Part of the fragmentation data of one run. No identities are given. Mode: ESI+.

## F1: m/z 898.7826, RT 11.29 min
184.0740:1
263.2367:1
599.5009:20
601.5140:28
603.5275:4
608.5670:1
627.5167:1
881.7537:10
895.9072:1
898.7811:100

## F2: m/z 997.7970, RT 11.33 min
195.0355:40
329.2435:8
647.5547:21
761.5914:7
913.8590:9
914.8240:11
915.8265:100
939.8348:18
953.7830:14
953.8251:20

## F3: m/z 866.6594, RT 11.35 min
579.5342:60
592.5877:2
593.5531:2
661.5844:2
681.5696:2
683.5870:3
806.6074:2
807.5831:9
863.8547:2
866.6579:100

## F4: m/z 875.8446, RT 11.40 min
575.5013:49
576.5039:100
577.5168:14
578.5192:29
601.5151:15
602.5201:34
603.5331:19
604.5371:44
690.6450:12
858.7606:11

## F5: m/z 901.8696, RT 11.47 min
59.0628:6
184.0732:4
601.5168:50
602.5204:100
603.5320:22
604.5355:47
884.7749:17

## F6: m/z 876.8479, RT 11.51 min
575.5021:6
576.5049:9
576.5781:4
577.5174:100
579.5275:3
602.5203:3
603.5335:58
604.5377:4
605.5425:6
859.7708:4

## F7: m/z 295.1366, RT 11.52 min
116.9678:59
134.9778:8
152.9890:3
195.0365:100
196.0408:4
237.0842:98
295.1357:4

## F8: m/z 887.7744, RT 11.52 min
59.0624:5
184.0737:3
587.5768:6
588.5060:2
588.5780:10
589.5921:5
590.5977:16
602.5356:3
870.8425:4
887.7766:100

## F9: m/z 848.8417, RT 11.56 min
549.4850:81
549.5587:47
551.5022:14
575.5007:100
575.5715:42
576.5021:7
577.5165:83
577.5866:11
603.5347:10
831.7463:5

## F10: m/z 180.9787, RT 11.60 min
61.0645:16
98.9747:100
102.9633:18
120.9602:32
121.1251:29
122.9756:19
139.9289:28
139.9706:28
140.0032:75
150.9858:29

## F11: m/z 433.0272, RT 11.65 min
195.0370:35
196.0375:10
197.0440:19
217.0175:21
237.0852:13
238.0868:12
238.9996:100
239.0916:25
263.0494:15
433.0293:44

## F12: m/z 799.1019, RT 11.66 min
217.0181:61
393.0369:3
411.0473:100
587.0657:4
605.0736:33
799.1050:17

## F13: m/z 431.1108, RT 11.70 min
116.9681:17
134.9778:3
195.0362:72
237.0835:100
431.1111:9

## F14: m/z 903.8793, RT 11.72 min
602.5231:3
603.5328:52
604.5372:100
606.5521:3
845.6821:2
886.7918:6

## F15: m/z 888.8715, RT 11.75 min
59.0629:3
533.5234:3
561.5580:5
589.5199:9
589.5886:77
591.6074:5
603.5295:4
617.6210:16
871.8376:3
888.8616:100

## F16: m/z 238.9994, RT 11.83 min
88.9363:6
105.0336:14
116.9685:54
117.9703:15
163.0750:24
180.9791:5
195.0340:6
196.0389:16
197.0419:47
239.0001:100

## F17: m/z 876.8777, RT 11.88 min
575.5024:6
576.5049:9
577.5168:100
577.5865:5
579.5261:4
603.5330:57
604.5378:4
605.5416:7
605.6188:4
859.7701:4

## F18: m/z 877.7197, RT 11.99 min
575.5021:3
576.5048:6
577.5155:55
578.5195:100
603.5320:26
604.5355:58
605.5416:3
606.5471:4
860.7700:4
877.7078:6

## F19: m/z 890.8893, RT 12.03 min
59.0629:8
547.5466:5
561.5572:14
589.5885:9
591.5319:19
591.6054:46
603.5314:9
617.6218:25
619.6347:19
890.8828:100

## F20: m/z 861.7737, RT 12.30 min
59.0627:7
561.4867:2
562.4872:3
563.4969:1
564.5062:2
576.5047:3
589.5192:2
590.5219:3
676.6312:10
861.7645:100

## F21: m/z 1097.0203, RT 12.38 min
573.4858:4
601.5153:15
797.7346:17
799.7504:18
825.7664:6
1061.9784:1
1079.9907:5
1097.0179:100

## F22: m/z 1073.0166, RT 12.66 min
549.4854:5
577.5161:15
689.6373:1
773.7310:18
799.7498:22
801.7646:4
827.7822:2
878.7294:2
1055.9886:2
1073.0132:100

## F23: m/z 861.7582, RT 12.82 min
59.0629:7
561.4890:2
562.4865:3
564.4931:1
576.5015:3
589.5261:2
605.2861:1
675.6135:1
676.6262:12
861.7625:100

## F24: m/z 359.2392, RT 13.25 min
217.0188:8
227.0641:2
238.9995:13
254.9814:2
267.2774:2
298.9490:3
299.0114:5
341.3049:6
342.0989:22
359.2395:100

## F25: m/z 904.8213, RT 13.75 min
577.5185:2
603.5335:16
604.5375:24
605.5433:41
627.5271:1
631.5615:2
817.5703:1
887.7968:2
904.8227:100

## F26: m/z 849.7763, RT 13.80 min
549.4844:12
550.4896:20
551.4985:2
552.5076:3
575.5026:12
576.5063:28
577.5171:10
578.5222:21
604.5370:2
849.7723:100

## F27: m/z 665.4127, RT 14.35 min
133.0863:5
177.1101:3
217.0169:8
411.0444:11
587.0557:3
605.0651:4
630.5405:4
648.5401:3
656.9064:13
665.4180:100

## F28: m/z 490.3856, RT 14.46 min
100.1126:66
116.9682:9
195.0362:41
196.0389:22
237.0829:50
238.0860:63
296.1413:18
432.1159:10
473.2667:8
490.3887:100

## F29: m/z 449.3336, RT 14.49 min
59.0630:100
195.0354:31
217.0209:9
238.9984:10
254.9812:11
255.0898:11
361.0356:11
368.3378:12
388.9846:14
449.3379:100

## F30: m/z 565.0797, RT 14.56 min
116.9677:3
195.0353:25
268.9500:3
310.9962:4
329.0069:12
353.0426:3
371.0538:100
565.0813:10

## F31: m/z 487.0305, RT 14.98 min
146.8725:7
217.0168:4
232.9822:26
324.9065:21
339.0413:6
382.9662:3
426.9134:8
427.0102:100
445.0170:16
487.0297:23

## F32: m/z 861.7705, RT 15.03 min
59.0631:8
184.0750:2
504.3384:2
562.4962:2
576.5196:2
590.5229:1
605.2908:2
676.6315:31
801.5846:2
861.7673:100

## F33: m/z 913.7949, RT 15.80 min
59.0632:6
719.5583:1
791.8092:1
820.5306:3
826.5284:2
826.5607:4
851.8954:2
853.5728:2
890.8400:1
913.7927:100

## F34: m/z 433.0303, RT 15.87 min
195.0355:20
217.0177:14
238.0844:11
238.9993:100
239.0882:21
263.0531:13
314.9858:11
345.0559:17
372.9406:10
433.0252:38

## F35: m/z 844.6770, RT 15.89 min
184.0730:12
547.4707:1
573.4850:2
659.5939:14
844.6749:100

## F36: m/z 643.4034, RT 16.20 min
89.0621:5
133.0864:8
177.1128:6
341.3046:6
342.3091:5
371.0556:6
448.9904:6
608.5675:30
634.8924:20
643.4054:100

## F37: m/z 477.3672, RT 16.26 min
59.0624:100
195.0356:76
217.0175:32
345.0953:51
356.9579:33
416.9692:45
416.9960:33
417.0551:96
417.1571:44
460.2820:36

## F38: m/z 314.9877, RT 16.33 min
98.9754:10
159.0316:9
194.9625:14
227.0234:14
232.9924:17
254.9778:18
255.0054:9
255.0413:12
256.9643:24
314.9871:100

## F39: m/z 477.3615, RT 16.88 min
59.0624:53
195.0372:44
283.2284:22
314.9879:31
345.0966:30
372.9468:28
372.9875:21
416.9875:30
417.0544:40
477.3646:100

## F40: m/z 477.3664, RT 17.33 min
59.0629:54
195.0359:40
217.0174:13
283.2215:14
345.0944:21
356.9310:15
416.9808:16
417.0515:46
460.2849:20
477.3676:100

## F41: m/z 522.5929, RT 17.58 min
270.3108:1
434.4359:20
451.4597:3
505.5091:11
522.5958:100

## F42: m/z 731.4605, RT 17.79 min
89.0614:3
133.0867:6
177.1132:6
184.0747:3
221.1381:2
238.9953:2
339.2867:2
722.9472:19
723.4333:3
731.4584:100

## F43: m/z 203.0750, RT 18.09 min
82.9988:82
95.0590:14
101.0076:100
111.0050:21
125.0696:14
137.0666:15
143.0180:44
143.0558:86
155.0804:21
167.0808:25

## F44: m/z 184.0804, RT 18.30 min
82.9995:100
101.0088:61
111.0033:21
124.0250:75
143.0172:5
143.0565:36
161.0686:11
184.0790:12

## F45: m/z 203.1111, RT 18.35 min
82.9980:73
96.0715:11
101.0093:100
111.0051:16
125.0722:12
143.0182:33
143.0549:74
155.0833:10
161.0699:12
167.0793:12

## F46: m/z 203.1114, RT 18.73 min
82.9985:100
96.0693:13
101.0088:87
111.0038:12
125.0706:14
143.0191:38
143.0553:77
155.0794:19
167.0793:16
185.0909:10

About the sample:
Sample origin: Mus musculus
Material: sciatic nerve
Genotype: wild type
Treatment: control diet
Time: 36 weeks of age
Strain: BTBR
Method: QTOF positive mode
Title: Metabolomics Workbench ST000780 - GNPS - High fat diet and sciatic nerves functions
